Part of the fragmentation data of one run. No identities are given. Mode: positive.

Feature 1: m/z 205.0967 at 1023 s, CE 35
188.114:100

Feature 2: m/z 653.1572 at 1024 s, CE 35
340.956:7 343.409:4 409.265:7 413.359:10 487.121:10 491.187:4 505.953:5 507.057:6 519.965:4 573.021:54 596.666:5 607.285:100 608.282:4 621.292:6

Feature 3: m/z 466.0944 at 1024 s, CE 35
207.162:17 230.292:4 304.225:5 368.100:8 368.978:100 434.266:21 458.042:7

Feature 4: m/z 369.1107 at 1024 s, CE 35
130.174:5 207.061:100

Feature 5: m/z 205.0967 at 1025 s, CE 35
188.095:100

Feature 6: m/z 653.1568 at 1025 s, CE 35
205.063:25 367.868:32 376.243:32 408.137:23 410.256:10 413.409:36 440.447:29 441.462:18 472.188:13 488.719:4 572.734:59 573.383:31 607.420:100 610.439:15 634.213:12 635.348:7

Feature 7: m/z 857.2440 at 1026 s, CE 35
368.880:25 572.759:100 652.812:18

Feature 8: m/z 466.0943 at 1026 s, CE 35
188.143:5 207.197:13 303.785:8 334.275:8 368.918:100 434.108:16 448.265:11 449.087:6

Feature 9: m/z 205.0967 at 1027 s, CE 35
188.087:100

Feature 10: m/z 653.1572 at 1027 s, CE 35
188.168:8 205.021:43 207.244:25 268.274:21 342.863:6 369.075:77 381.459:13 391.454:19 413.218:20 440.389:33 473.216:19 572.896:100 607.352:9 634.331:6 635.236:20

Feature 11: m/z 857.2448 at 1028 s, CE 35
368.880:27 410.715:4 572.224:16 572.937:100 652.543:26

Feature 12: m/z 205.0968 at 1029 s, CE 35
188.082:100

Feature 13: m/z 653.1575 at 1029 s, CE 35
206.949:9 254.294:15 328.124:21 368.450:14 369.130:19 399.399:32 412.865:17 440.482:10 472.094:8 491.276:12 572.857:100 583.480:23 607.397:9 625.722:56 626.393:16 635.682:8

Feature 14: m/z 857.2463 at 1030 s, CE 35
368.983:20 572.778:100 652.745:18

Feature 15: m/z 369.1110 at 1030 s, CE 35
207.141:100

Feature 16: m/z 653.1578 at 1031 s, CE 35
334.109:18 368.761:21 394.967:70 413.211:42 572.915:12 582.395:9 607.462:43 620.528:40 626.450:17 634.799:100

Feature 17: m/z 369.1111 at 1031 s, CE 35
130.160:4 207.093:100

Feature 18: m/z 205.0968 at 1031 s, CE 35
188.096:100

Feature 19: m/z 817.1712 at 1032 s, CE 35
378.916:13 404.472:58 456.312:23 555.353:42 575.042:12 655.092:28 686.265:13 686.881:8 729.999:28 734.419:24 735.188:100 743.514:73 757.031:13

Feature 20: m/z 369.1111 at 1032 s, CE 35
207.141:100

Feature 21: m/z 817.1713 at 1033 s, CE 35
417.463:9 486.420:17 523.211:46 551.401:11 636.724:18 687.040:25 688.021:19 743.425:100 799.312:3 801.020:21

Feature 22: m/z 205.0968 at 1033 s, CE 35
188.068:100

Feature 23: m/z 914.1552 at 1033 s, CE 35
568.426:9 691.943:13 729.036:100 733.225:6 768.627:8 799.983:26

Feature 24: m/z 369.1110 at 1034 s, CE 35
130.096:4 207.086:100

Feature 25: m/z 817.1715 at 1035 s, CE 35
288.979:14 395.057:12 470.459:22 548.369:9 641.047:20 668.033:23 679.790:46 685.946:6 686.926:100 718.850:8 742.298:10 743.188:28 757.260:6 758.076:24 795.067:15

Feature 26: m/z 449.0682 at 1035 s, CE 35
156.153:7 167.145:5 174.046:8 189.932:5 195.228:13 207.104:100 249.241:5 259.140:4 287.076:8 298.238:9 300.842:3 362.150:4 369.057:55 375.359:5 391.042:4 401.150:4

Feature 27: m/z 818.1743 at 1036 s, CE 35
308.173:4 472.461:4 571.126:6 642.274:4 665.809:9 670.967:4 673.726:6 679.812:48 680.549:7 686.871:4 687.642:6 722.421:9 727.831:6 730.456:4 736.340:57 744.106:16 763.790:3 777.740:53 778.504:9 786.505:100 800.253:5 801.207:20

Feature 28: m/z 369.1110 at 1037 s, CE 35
130.129:5 207.069:100

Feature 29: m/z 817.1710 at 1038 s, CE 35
369.361:12 421.374:31 478.282:18 592.969:11 669.525:31 672.890:46 681.043:21 685.852:34 686.756:53 718.460:37 730.061:36 734.532:74 737.987:40 741.998:38 743.346:100 748.456:18 757.496:18 772.758:42 777.348:46 794.860:60

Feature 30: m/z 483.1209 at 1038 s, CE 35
154.156:6 188.062:17 205.168:4 283.322:13 285.066:5 310.362:17 320.104:30 321.152:12 369.003:8 406.031:4 411.243:13 442.112:8 447.166:8 455.523:5 464.859:69 465.559:100

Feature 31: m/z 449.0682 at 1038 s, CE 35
130.158:9 156.109:9 173.120:6 177.045:4 195.211:34 207.155:49 248.744:3 277.896:11 286.986:6 301.292:20 310.372:5 318.828:4 326.963:6 356.691:4 369.068:100 373.985:6 388.479:14 401.032:10 403.379:7 416.910:12 431.246:29 432.446:4

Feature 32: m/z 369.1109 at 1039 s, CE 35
207.073:100

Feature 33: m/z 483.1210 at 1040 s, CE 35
164.064:7 169.145:6 196.122:11 205.207:5 257.127:6 279.260:4 283.229:18 310.230:9 320.117:8 321.140:54 340.717:5 345.099:5 354.290:4 364.295:8 391.282:5 442.257:6 446.281:4 448.983:5 465.327:100 466.011:74 473.758:7 474.930:7

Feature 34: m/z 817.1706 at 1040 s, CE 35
308.175:21 345.854:19 428.167:21 440.275:21 480.049:21 663.856:17 667.399:21 679.112:36 686.906:71 694.026:18 724.188:31 729.493:100 735.501:77 742.658:90 743.654:38 750.549:16 776.340:17 790.584:14 791.272:17 795.035:33 798.111:19 799.765:52

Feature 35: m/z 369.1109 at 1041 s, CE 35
207.114:100

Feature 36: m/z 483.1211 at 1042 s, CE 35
197.197:3 253.729:8 295.340:4 303.244:9 321.215:21 363.200:6 369.018:4 384.038:4 387.440:10 393.285:7 419.078:4 423.187:3 429.036:5 439.508:12 448.876:10 464.105:12 465.278:100 466.044:22

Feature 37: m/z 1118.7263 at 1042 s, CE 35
1011.458:100

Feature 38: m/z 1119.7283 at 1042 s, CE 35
654.423:90 880.659:100 1005.622:85

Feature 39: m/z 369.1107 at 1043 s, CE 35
130.109:4 207.092:100 249.100:4

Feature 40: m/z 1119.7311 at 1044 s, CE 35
448.406:41 709.658:100 810.696:90 828.088:52 1009.823:58

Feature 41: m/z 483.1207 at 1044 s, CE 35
205.214:5 286.127:5 320.148:5 336.962:11 354.082:4 368.864:4 380.321:4 385.393:8 397.261:7 439.067:5 441.911:20 459.809:15 465.434:100 466.424:7

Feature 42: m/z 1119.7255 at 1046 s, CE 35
856.986:27 909.123:100 960.431:12 987.729:6 1101.185:18

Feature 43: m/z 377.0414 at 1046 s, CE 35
308.002:30 309.007:100

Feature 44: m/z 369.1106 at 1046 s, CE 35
130.145:8 207.071:100 249.038:6 327.065:14 328.145:5

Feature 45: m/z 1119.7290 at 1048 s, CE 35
649.315:57 671.386:38 1008.738:30 1028.218:100 1091.594:74 1102.525:17

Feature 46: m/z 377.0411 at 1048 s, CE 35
308.114:40 309.043:100

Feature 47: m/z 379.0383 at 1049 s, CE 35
310.013:33 310.991:100

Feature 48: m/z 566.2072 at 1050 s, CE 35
207.135:26 225.115:100 262.278:4 265.243:6 309.744:3 321.334:4 369.048:9 386.677:6 396.166:5 436.854:6 446.331:4 469.552:6 473.714:18 486.156:43 490.516:7 502.039:16 509.061:8 526.618:5 531.245:7 538.407:8 548.607:10 554.317:25

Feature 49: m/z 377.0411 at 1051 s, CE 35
307.975:31 309.033:100

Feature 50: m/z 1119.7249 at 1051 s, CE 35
877.282:6 905.529:20 1059.869:19 1069.136:100 1091.893:13

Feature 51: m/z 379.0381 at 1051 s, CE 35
309.985:33 310.972:100

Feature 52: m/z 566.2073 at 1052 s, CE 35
207.198:65 225.030:100 309.277:8 325.203:18 354.125:11 385.165:11 386.452:15 402.336:7 407.339:8 418.224:6 436.418:9 486.471:19 490.010:14 494.144:7 526.441:10 530.455:25 546.063:9 546.929:9 548.618:38 551.190:8 554.783:23 557.253:18

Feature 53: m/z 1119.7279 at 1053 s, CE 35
604.818:100 1101.704:57

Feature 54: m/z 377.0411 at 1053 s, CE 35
307.978:33 308.992:100

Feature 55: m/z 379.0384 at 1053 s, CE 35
310.047:40 310.947:100

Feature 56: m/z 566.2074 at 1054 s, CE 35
175.154:12 195.131:14 207.072:60 225.108:100 309.283:7 324.881:15 369.276:11 385.384:9 386.006:13 386.824:22 396.383:5 420.235:6 443.399:6 454.934:9 509.558:15 522.010:7 524.368:8 526.724:10 530.266:6 546.140:4 547.546:6 548.330:26

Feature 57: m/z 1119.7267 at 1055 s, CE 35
639.603:20 910.452:33 1100.625:100 1101.416:33

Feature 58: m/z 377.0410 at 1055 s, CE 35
307.986:32 308.984:100

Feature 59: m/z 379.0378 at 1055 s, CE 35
309.994:29 310.973:100

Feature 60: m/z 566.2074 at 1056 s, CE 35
207.054:46 225.172:100 271.021:10 324.662:21 325.291:17 368.776:15 384.102:9 384.876:37 386.446:71 404.002:18 433.485:11 437.932:25 464.206:9 474.256:35 479.567:27 494.721:18 513.165:17 522.293:18 529.943:9 530.595:20 547.785:87 556.723:19

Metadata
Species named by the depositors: Brassica oleracea var. capitata
Acquired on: LTQ-FT (Thermo Fisher Scientific)
Run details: tissue: leaf; organism: Brassica oleracea var. capitata; cultivar: Kanroku
Data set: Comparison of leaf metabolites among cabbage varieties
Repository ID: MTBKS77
